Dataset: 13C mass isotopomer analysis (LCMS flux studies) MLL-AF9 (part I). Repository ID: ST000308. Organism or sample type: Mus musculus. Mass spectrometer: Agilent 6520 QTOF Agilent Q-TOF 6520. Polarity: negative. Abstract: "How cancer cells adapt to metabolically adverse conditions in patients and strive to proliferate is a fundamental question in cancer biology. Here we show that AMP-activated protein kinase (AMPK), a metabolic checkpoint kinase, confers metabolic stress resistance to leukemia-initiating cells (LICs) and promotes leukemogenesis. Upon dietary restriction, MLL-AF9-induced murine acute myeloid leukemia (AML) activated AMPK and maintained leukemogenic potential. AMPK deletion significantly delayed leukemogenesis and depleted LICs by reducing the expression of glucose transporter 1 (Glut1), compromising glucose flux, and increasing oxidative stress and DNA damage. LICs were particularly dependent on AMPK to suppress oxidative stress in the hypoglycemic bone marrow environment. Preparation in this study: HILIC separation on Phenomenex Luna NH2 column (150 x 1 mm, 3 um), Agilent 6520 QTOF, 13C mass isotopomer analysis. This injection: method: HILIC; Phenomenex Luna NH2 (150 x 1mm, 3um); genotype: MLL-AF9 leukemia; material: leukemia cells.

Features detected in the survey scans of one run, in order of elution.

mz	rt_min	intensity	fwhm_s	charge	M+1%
303.043	15.41	1.3e3	4	-	-
630.062	15.42	5.1e3	6	1	60
302.532	15.42	3.3e3	8	-	-
318.075	15.42	3.0e3	10	-	-
325.033	15.42	2.9e3	9	-	-
917.824	15.42	2.6e3	8	3	123
232.921	15.42	2.5e3	13	-	-
438.117	15.42	2.0e3	9	-	-
303.535	15.42	1.9e3	9	-	-
682.003	15.42	1.7e3	10	1	44
521.110	15.42	1.6e3	11	-	-
173.103	15.42	1.6e3	31	-	-
644.027	15.42	1.5e3	9	-	-
679.998	15.42	1.5e3	9	-	-
345.093	15.42	1.3e3	11	-	-
494.042	15.42	1.3e3	9	-	-
285.096	15.42	1.2e3	16	-	-
332.914	15.44	2.4e3	8	-	-
167.000	15.44	2.1e3	9	-	-
195.025	15.44	1.7e3	8	-	-
710.043	15.46	2.5e3	9	1	45
712.054	15.46	1.4e3	8	1	72
619.086	15.47	4.1e3	8	1	59
384.982	15.47	3.2e3	11	1	37
305.046	15.47	3.1e3	20	-	-
157.049	15.47	2.1e3	8	-	-
684.046	15.47	1.7e3	4	1	49
538.046	15.47	1.4e3	7	-	-
143.068	15.49	5.1e3	6	-	-
187.060	15.49	3.6e3	7	-	-
213.013	15.49	2.4e3	12	-	-
537.043	15.49	2.3e3	6	-	-
113.060	15.49	2.0e3	6	-	-
146.044	15.49	1.9e3	19	-	-
143.101	15.49	1.7e3	5	-	-
589.036	15.51	5.2e3	7	1	56
618.083	15.51	4.9e3	8	-	-
265.081	15.51	3.0e3	7	-	-
587.030	15.51	1.8e3	9	-	-
476.065	15.51	1.6e3	7	-	-
324.033	15.51	1.3e3	7	-	-
671.028	15.51	1.3e3	9	1	67
503.267	15.51	1.3e3	4	-	-
252.913	15.52	4.7e3	9	-	-
524.049	15.52	2.1e3	8	-	-
212.961	15.52	1.5e3	9	-	-
640.974	15.52	1.4e3	9	1	51
216.908	15.54	1.7e3	5	-	-
326.980	15.56	3.7e3	6	-	-
426.077	15.56	2.1e3	7	-	-
358.996	15.57	5.2e3	7	-	-
419.016	15.57	5.0e3	4	1	31
300.047	15.57	4.8e3	7	1	15
356.988	15.57	3.8e3	7	-	-
386.999	15.57	3.2e3	7	-	-
304.059	15.57	2.2e3	17	-	-
232.022	15.57	2.1e3	9	-	-
192.961	15.57	2.0e3	11	-	-
233.021	15.57	1.8e3	9	-	-
480.067	15.57	1.7e3	7	-	-
427.076	15.57	1.6e3	9	-	-
78.959	15.57	1.3e3	12	-	-
404.042	15.59	3.9e3	11	-	-
243.025	15.59	3.0e3	4	-	-
319.042	15.59	2.7e3	6	-	-
192.958	15.59	1.5e3	10	-	-
286.969	15.59	1.5e3	6	-	-
290.035	15.61	5.9e3	6	-	-
96.966	15.61	5.7e3	10	-	-
287.953	15.61	4.5e3	7	-	-
188.962	15.61	3.0e3	6	-	-
293.045	15.61	2.1e3	7	-	-
366.926	15.61	1.5e3	8	-	-
110.984	15.61	1.4e3	7	-	-
292.043	15.62	3.3e3	8	-	-
207.068	15.62	2.1e3	97	-	-
339.005	15.62	2.0e3	10	-	-
318.985	15.64	4.1e3	11	1	23
198.998	15.64	3.9e3	6	-	-
320.988	15.64	2.1e3	9	-	-
380.904	15.64	1.6e3	14	-	-
481.051	15.64	1.5e3	6	-	-
782.374	15.64	1.4e3	9	3	75
675.315	15.66	1.9e3	10	2	103
336.995	15.66	1.5e3	13	-	-
318.988	15.67	5.4e3	10	-	-
316.979	15.67	2.6e3	8	1	22
470.141	15.67	2.3e3	8	1	39
354.048	15.67	2.2e3	13	-	-
157.124	15.67	1.8e3	10	-	-
308.073	15.69	5.0e3	13	-	-
711.317	15.69	1.8e3	7	-	-
584.078	15.69	1.6e3	5	-	-
274.059	15.69	1.5e3	8	-	-
559.068	15.69	1.5e3	43	-	-
748.361	15.69	1.3e3	8	3	71
444.127	15.69	1.3e3	11	-	-
557.064	15.69	1.2e3	18	-	-
308.076	15.71	4.5e3	45	-	-
380.000	15.71	3.1e3	7	-	-
400.023	15.71	2.8e3	8	-	-
338.064	15.71	2.6e3	7	-	-
345.089	15.71	2.0e3	12	-	-
719.350	15.72	5.0e3	8	3	115
332.917	15.72	2.7e3	18	-	-
241.058	15.72	1.6e3	8	-	-
646.082	15.74	1.5e3	7	-	-
618.241	15.74	1.3e3	9	-	-
165.019	15.76	3.4e3	7	-	-
121.029	15.77	5.7e3	8	-	-
330.062	15.77	3.2e3	6	-	-
669.104	15.77	1.7e3	6	-	-
649.072	15.79	5.5e3	7	-	-
382.991	15.79	5.4e3	9	-	-
380.986	15.79	5.0e3	9	-	-
280.022	15.79	3.0e3	9	-	-
383.994	15.79	2.8e3	8	-	-
381.990	15.79	2.5e3	5	-	-
150.978	15.79	2.5e3	11	-	-
385.000	15.79	2.2e3	8	-	-
281.025	15.79	1.6e3	8	-	-
481.990	15.79	1.3e3	9	-	-
213.007	15.79	1.2e3	11	-	-
650.074	15.81	4.7e3	6	-	-
403.009	15.81	4.7e3	7	-	-
478.982	15.81	3.7e3	8	1	48
630.112	15.81	3.5e3	7	1	46
651.079	15.81	3.5e3	6	1	65
692.074	15.81	2.0e3	8	-	-
212.002	15.81	1.4e3	11	-	-
730.054	15.82	1.4e3	6	-	-
493.026	15.82	1.3e3	5	-	-
210.999	15.84	5.1e3	10	1	25
697.130	15.84	5.1e3	8	1	41
408.023	15.84	2.3e3	9	-	-
428.046	15.84	2.1e3	6	-	-
731.063	15.84	1.4e3	8	-	-
516.053	15.84	1.3e3	9	-	-
696.126	15.86	5.9e3	7	-	-
134.046	15.86	5.4e3	9	-	-
715.099	15.86	4.1e3	8	1	57
502.009	15.86	3.9e3	9	-	-
653.138	15.86	3.7e3	6	-	-
609.765	15.86	2.6e3	9	2	69
261.050	15.86	2.1e3	14	-	-
1019.253	15.86	1.9e3	6	-	-
450.029	15.86	1.8e3	12	1	38
421.985	15.86	1.5e3	13	-	-
419.987	15.87	3.0e3	13	-	-
455.954	15.87	1.8e3	10	-	-
192.984	15.87	1.4e3	9	-	-
509.122	15.91	3.6e3	10	2	44
266.033	15.92	2.6e3	11	-	-
328.054	15.92	1.6e3	11	-	-
120.012	15.92	1.3e3	7	-	-
218.017	15.94	1.4e3	7	-	-
465.154	15.94	1.3e3	11	-	-
948.400	15.96	3.7e3	9	1	47
668.789	15.96	2.9e3	8	2	73
136.935	15.96	1.6e3	22	-	-
132.868	15.97	1.6e3	55	-	-
389.119	15.97	1.6e3	17	-	-
601.321	15.99	5.4e3	8	1	36
210.932	15.99	2.4e3	22	-	-
1104.547	15.99	2.0e3	7	1	54
271.156	15.99	2.0e3	27	-	-
423.090	15.99	1.4e3	21	-	-
488.266	15.99	1.3e3	30	-	-
208.933	16.01	4.9e3	24	-	-
587.306	16.01	3.3e3	6	-	-
458.187	16.01	2.7e3	5	-	-
119.035	16.01	2.3e3	71	-	-
551.768	16.01	1.8e3	8	2	59
489.275	16.01	1.8e3	9	-	-
559.275	16.01	1.7e3	9	1	45
603.290	16.01	1.7e3	7	-	-
330.079	16.01	1.3e3	16	-	-
235.180	16.01	1.3e3	57	-	-
517.268	16.01	1.2e3	5	-	-
276.931	16.02	3.7e3	19	-	-
274.055	16.02	2.8e3	20	-	-
573.289	16.02	2.2e3	8	1	38
329.921	16.02	2.2e3	25	-	-
129.018	16.02	2.1e3	11	-	-
134.863	16.02	1.8e3	16	-	-
529.286	16.02	1.7e3	21	-	-
195.032	16.02	1.6e3	24	-	-
519.109	16.04	4.7e3	18	1	42
144.869	16.04	2.3e3	20	-	-
133.012	16.04	2.2e3	36	-	-
313.908	16.04	1.5e3	18	-	-
399.051	16.04	1.4e3	22	-	-
214.913	16.04	1.4e3	20	-	-
431.175	16.04	1.3e3	21	-	-
588.074	16.06	5.7e3	8	1	33
260.918	16.06	3.7e3	25	-	-
314.904	16.06	2.5e3	18	-	-
470.254	16.06	2.4e3	23	-	-
388.131	16.06	2.1e3	18	-	-
331.100	16.06	2.0e3	18	-	-
